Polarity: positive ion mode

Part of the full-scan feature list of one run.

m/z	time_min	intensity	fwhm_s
112.959	18.49	1.4e1	3
100.934	18.49	9.1e0	3
131.974	18.49	9.1e0	5
100.507	18.49	6.1e0	4
225.891	18.49	4.1e0	6
163.098	18.50	6.1e0	3
125.964	18.52	7.1e0	5
163.946	18.53	1.3e1	5
338.838	18.53	9.1e0	4
208.942	18.53	6.1e0	5
454.794	18.54	3.0e0	4
140.959	18.54	1.2e1	6
420.771	18.54	6.1e0	3
130.012	18.54	3.0e0	3
144.988	18.55	5.1e0	4
304.888	18.56	1.2e1	3
263.866	18.57	2.3e1	4
100.938	18.57	1.1e1	5
259.887	18.58	1.3e1	7
103.957	18.58	5.1e0	5
112.019	18.58	3.0e0	4
408.784	18.59	2.3e1	5
107.949	18.59	1.3e1	6
146.939	18.60	2.2e1	5
128.026	18.60	3.0e0	6
244.874	18.63	6.1e0	5
193.916	18.64	5.1e0	3
131.930	18.64	4.1e0	4
135.949	18.65	2.3e1	3
100.932	18.65	1.1e1	6
115.931	18.65	3.0e0	2
235.872	18.65	7.4e0	4
111.015	18.65	6.1e0	2
111.969	18.67	1.2e1	4
100.508	18.68	3.0e0	2
184.983	18.69	9.3e0	5
163.111	18.69	3.0e0	3
159.970	18.70	2.5e1	3
241.887	18.70	1.6e1	8
116.949	18.70	6.1e0	4
143.458	18.70	3.0e0	4
149.017	18.71	4.1e0	4
145.934	18.72	3.8e1	6
114.964	18.73	2.2e1	9
111.976	18.73	8.1e0	8
106.988	18.73	5.1e0	5
108.958	18.73	5.1e0	6
130.003	18.74	6.1e0	4
171.996	18.74	3.0e0	6
260.901	18.75	3.0e0	4
131.927	18.76	5.1e0	5
258.885	18.76	3.9e1	8
371.319	18.76	3.0e0	4
187.960	18.77	6.1e0	3
125.966	18.77	5.1e0	5
139.026	18.77	3.0e0	2
513.819	18.77	3.0e0	4
246.862	18.78	2.7e1	4
140.993	18.78	9.9e0	6
242.877	18.79	4.1e0	4
102.011	18.82	5.1e0	6
275.889	18.82	4.1e0	5
171.156	18.83	3.0e0	5
156.969	18.84	1.0e1	8
139.961	18.85	2.4e1	5
318.784	18.85	4.1e0	4
285.891	18.85	3.0e0	4
258.883	18.86	3.8e1	3
236.945	18.87	9.1e0	2
193.912	18.87	8.1e0	4
263.877	18.87	1.9e1	3
163.946	18.88	1.7e1	5
101.966	18.88	5.1e0	7
149.954	18.89	6.1e0	5
398.774	18.89	3.0e0	4
114.962	18.90	1.4e1	14
140.958	18.90	7.1e0	9
130.968	18.91	4.2e1	24
512.812	18.91	9.1e0	3
103.962	18.91	4.1e0	4
142.962	18.92	3.0e1	6
139.969	18.92	2.8e1	6
117.938	18.93	3.8e1	22
107.952	18.93	1.8e1	11
241.889	18.93	1.4e1	4
136.953	18.94	6.1e0	5
235.868	18.95	1.3e1	3
114.980	18.95	5.1e0	4
144.932	18.95	3.0e0	3
142.959	18.96	2.2e1	2
158.005	18.97	1.1e1	6
154.970	18.97	7.1e0	4
116.950	18.97	5.1e0	5
106.987	18.97	4.1e0	4
124.960	18.97	3.0e0	4
195.912	18.98	9.1e0	3
139.964	18.99	2.7e1	6
102.017	18.99	4.1e0	4
111.973	18.99	4.1e0	3
186.955	19.00	3.2e1	9
